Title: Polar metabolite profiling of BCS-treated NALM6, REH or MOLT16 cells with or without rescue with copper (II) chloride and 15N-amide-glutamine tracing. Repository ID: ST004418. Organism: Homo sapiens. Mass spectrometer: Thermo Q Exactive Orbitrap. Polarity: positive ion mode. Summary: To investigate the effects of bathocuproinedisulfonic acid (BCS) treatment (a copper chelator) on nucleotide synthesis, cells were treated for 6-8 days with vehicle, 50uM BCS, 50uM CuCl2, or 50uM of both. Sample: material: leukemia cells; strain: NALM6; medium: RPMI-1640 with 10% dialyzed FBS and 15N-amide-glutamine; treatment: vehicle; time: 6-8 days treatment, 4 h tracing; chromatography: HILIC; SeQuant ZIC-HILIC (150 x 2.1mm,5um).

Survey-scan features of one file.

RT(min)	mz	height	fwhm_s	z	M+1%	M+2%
8.23	138.092	1.0e5	78	-	-	-
8.23	221.065	9.8e4	12	-	-	-
8.25	247.092	5.7e5	15	-	-	-
8.25	123.055	4.4e5	16	-	-	-
8.25	243.047	3.0e5	16	-	-	-
8.25	149.035	2.5e5	13	-	-	-
8.25	375.081	2.3e5	10	-	-	-
8.25	109.040	1.6e5	13	-	-	-
8.25	393.101	7.9e4	12	-	-	-
8.28	216.050	2.5e5	15	-	-	-
8.28	359.038	2.3e5	21	-	-	-
8.28	227.102	1.8e5	28	-	-	-
8.28	186.053	1.3e5	13	-	-	-
8.28	280.114	1.3e5	25	-	-	-
8.30	235.092	4.8e5	16	-	-	-
8.30	204.064	2.9e5	13	-	-	-
8.30	347.087	2.5e5	10	-	-	-
8.30	204.087	2.1e5	44	-	-	-
8.30	361.207	9.7e4	15	-	-	-
8.30	346.091	9.3e4	6	-	-	-
8.30	361.053	9.3e4	9	-	-	-
8.30	151.050	7.9e4	10	-	-	-
8.30	264.107	7.9e4	39	-	-	-
8.30	172.116	7.1e4	13	-	-	-
8.30	472.239	7.1e4	7	-	-	-
8.30	307.266	5.3e4	16	-	-	-
8.33	269.039	6.9e5	12	-	-	-
8.33	160.061	5.2e5	13	-	-	-
8.33	248.076	3.2e5	59	-	-	-
8.33	103.087	3.2e5	7	-	-	-
8.33	276.070	3.1e5	40	-	-	-
8.33	168.077	2.1e5	13	-	-	-
8.33	192.041	1.4e5	16	-	-	-
8.33	187.060	1.4e5	15	-	-	-
8.33	98.984	1.3e5	12	-	-	-
8.33	300.993	1.3e5	12	-	-	-
8.33	130.159	1.2e5	79	-	-	-
8.33	290.099	1.0e5	13	-	-	-
8.33	229.957	9.8e4	12	-	-	-
8.33	309.032	9.5e4	9	-	-	-
8.33	262.102	9.0e4	16	-	-	-
8.33	147.077	8.2e4	25	-	-	-
8.33	285.012	8.0e4	7	-	-	-
8.33	179.093	6.8e4	9	-	-	-
8.33	211.019	6.4e4	7	-	-	-
8.33	246.097	6.2e4	22	-	-	-
8.33	152.034	6.2e4	45	-	-	-
8.33	128.082	6.2e4	13	-	-	-
8.35	294.081	4.7e5	56	-	-	-
8.35	260.075	3.4e5	61	-	-	-
8.35	305.000	3.3e5	12	-	-	-
8.35	438.099	2.1e5	10	-	-	-
8.35	333.059	2.1e5	10	-	-	-
8.35	236.149	2.1e5	13	-	-	-
8.35	173.021	1.6e5	9	-	-	-
8.35	325.091	1.6e5	10	-	-	-
8.35	328.102	1.5e5	9	-	-	-
8.35	330.046	1.4e5	12	-	-	-
8.35	177.088	1.1e5	15	-	-	-
8.35	88.039	1.1e5	18	-	-	-
8.35	227.066	9.9e4	31	-	-	-
8.35	324.091	9.8e4	32	-	-	-
8.35	353.024	9.7e4	12	-	-	-
8.35	262.999	9.3e4	12	-	-	-
8.35	291.020	9.0e4	12	-	-	-
8.35	263.024	8.3e4	9	-	-	-
8.35	356.098	8.2e4	10	-	-	-
8.35	295.112	7.9e4	12	-	-	-
8.35	90.091	7.5e4	56	-	-	-
8.35	530.051	7.0e4	6	-	-	-
8.35	362.107	6.9e4	55	-	-	-
8.35	259.092	6.8e4	10	-	-	-
8.35	205.086	6.3e4	18	-	-	-
8.38	326.087	6.1e5	12	-	-	-
8.38	104.071	5.8e5	71	-	-	-
8.38	173.056	5.0e5	59	-	-	-
8.38	331.043	4.8e5	15	-	-	-
8.38	293.097	4.0e5	27	-	-	-
8.38	472.109	3.2e5	10	-	-	-
8.38	180.087	3.2e5	19	-	-	-
8.38	214.071	3.1e5	24	-	-	-
8.38	143.045	3.1e5	13	-	-	-
8.38	666.130	3.0e5	13	1	27	-
8.38	297.096	2.0e5	10	-	-	-
8.38	500.105	1.7e5	10	-	-	-
8.38	244.081	1.4e5	24	-	-	-
8.38	325.029	1.3e5	9	-	-	-
8.38	347.016	1.1e5	12	-	-	-
8.38	332.075	1.1e5	19	-	-	-
8.38	322.007	9.4e4	7	-	-	-
8.38	347.003	8.6e4	7	-	-	-
8.38	631.064	8.4e4	7	-	-	-
8.38	239.066	8.3e4	16	-	-	-
8.38	276.002	6.8e4	9	-	-	-
8.38	291.118	6.4e4	34	-	-	-
8.38	285.070	6.1e4	22	-	-	-
8.40	190.071	4.3e5	19	-	-	-
8.40	234.060	1.9e5	22	-	-	-
8.40	302.051	1.9e5	10	-	-	-
8.40	168.012	1.8e5	18	-	-	-
8.40	199.072	1.3e5	18	-	-	-
8.40	333.092	1.1e5	21	-	-	-
8.40	289.030	1.0e5	9	-	-	-
8.40	231.050	1.0e5	21	-	-	-
8.40	181.060	8.1e4	25	-	-	-
8.40	232.092	7.6e4	36	-	-	-
8.43	293.037	2.1e5	15	-	-	-
8.43	305.096	1.4e5	37	-	-	-
8.43	192.042	1.3e5	24	-	-	-
8.43	399.086	1.2e5	15	-	-	-
8.43	159.158	6.2e4	9	-	-	-
8.43	135.102	6.2e4	16	-	-	-
8.43	193.048	6.0e4	15	-	-	-
8.45	322.105	2.0e5	15	-	-	-
8.45	234.097	1.9e5	52	-	-	-
8.45	247.139	1.2e5	15	-	-	-
8.45	277.102	1.2e5	27	-	-	-
8.45	216.086	1.2e5	38	-	-	-
8.45	192.043	1.1e5	13	-	-	-
8.45	200.017	8.9e4	56	-	-	-
8.47	261.071	2.6e5	15	-	-	-
8.47	262.091	2.2e5	79	-	-	-
8.47	277.128	1.2e5	16	-	-	-
8.47	223.092	1.2e5	24	-	-	-
8.47	245.112	1.2e5	30	-	-	-
8.47	407.020	9.2e4	15	-	-	-
8.47	171.040	8.2e4	52	-	-	-
8.47	358.054	6.7e4	6	-	-	-
8.47	172.024	6.6e4	10	-	-	-
8.50	158.154	6.1e5	32	-	-	-
8.50	195.061	3.0e5	22	-	-	-
8.50	397.072	2.4e5	16	-	-	-
8.50	140.034	2.3e5	16	-	-	-
8.50	204.050	2.3e5	22	-	-	-
8.50	236.014	2.0e5	13	-	-	-
8.50	160.024	1.9e5	50	-	-	-
8.50	178.035	1.5e5	70	-	-	-
8.50	357.081	1.4e5	18	-	-	-
8.50	201.051	1.2e5	21	-	-	-
8.50	349.075	1.1e5	10	-	-	-
8.50	178.123	8.8e4	31	-	-	-
8.52	288.070	4.2e5	15	-	-	-
8.52	401.212	2.3e5	21	-	-	-
8.52	230.113	1.3e5	18	-	-	-
8.52	270.060	1.2e5	13	-	-	-
8.52	392.117	9.3e4	18	-	-	-
8.52	265.055	8.5e4	7	-	-	-
8.52	213.087	7.7e4	35	-	-	-
8.52	344.057	6.9e4	16	-	-	-
8.55	291.051	4.4e5	12	-	-	-
8.55	313.032	2.9e5	12	-	-	-
8.55	308.077	2.8e5	12	-	-	-
8.55	319.075	2.3e5	13	-	-	-
8.55	147.040	2.0e5	12	-	-	-
8.55	280.101	1.3e5	59	-	-	-
8.55	290.055	1.2e5	10	-	-	-
8.55	158.045	1.1e5	58	-	-	-
8.55	244.042	1.1e5	9	-	-	-
8.55	229.043	9.8e4	21	-	-	-
8.55	183.077	9.3e4	18	-	-	-
8.55	312.036	9.3e4	6	-	-	-
8.55	284.097	9.1e4	24	-	-	-
8.55	163.072	8.8e4	18	-	-	-
8.55	273.057	8.0e4	15	-	-	-
8.55	291.081	6.4e4	13	-	-	-
8.57	214.032	6.7e5	21	-	-	-
8.57	166.071	6.4e5	27	-	-	-
8.57	201.087	5.4e5	16	-	-	-
8.57	263.086	5.3e5	15	-	-	-
8.57	304.065	4.5e5	15	-	-	-
8.57	231.097	3.8e5	15	-	-	-
8.57	318.080	3.7e5	15	-	-	-
8.57	341.027	3.3e5	10	-	-	-
8.57	337.030	3.2e5	12	-	-	-
8.57	319.045	2.4e5	10	-	-	-
8.57	345.041	2.3e5	12	-	-	-
8.57	291.068	2.2e5	15	-	-	-
8.57	386.048	1.6e5	10	-	-	-
8.57	407.080	1.5e5	22	-	-	-
8.57	167.034	1.3e5	61	-	-	-
8.57	359.057	1.2e5	30	-	-	-
8.57	196.074	1.2e5	10	-	-	-
8.57	372.138	1.2e5	18	-	-	-
8.57	357.072	1.1e5	6	-	-	-
8.57	343.042	1.1e5	7	-	-	-
8.57	113.023	9.8e4	19	-	-	-
8.57	274.053	9.1e4	9	-	-	-
8.57	300.069	9.0e4	30	-	-	-
8.57	379.012	8.0e4	6	-	-	-
8.57	282.081	8.0e4	18	-	-	-
8.57	334.075	7.9e4	6	-	-	-
8.57	406.132	7.1e4	28	-	-	-
8.57	117.018	6.3e4	6	-	-	-
8.60	98.071	6.5e5	9	-	-	-
8.60	464.083	6.4e5	7	-	-	-
8.60	336.072	2.8e5	12	-	-	-
8.60	314.083	2.6e5	10	-	-	-
8.60	401.067	2.3e5	12	-	-	-
8.60	346.056	1.7e5	9	-	-	-
8.60	271.042	1.5e5	19	-	-	-
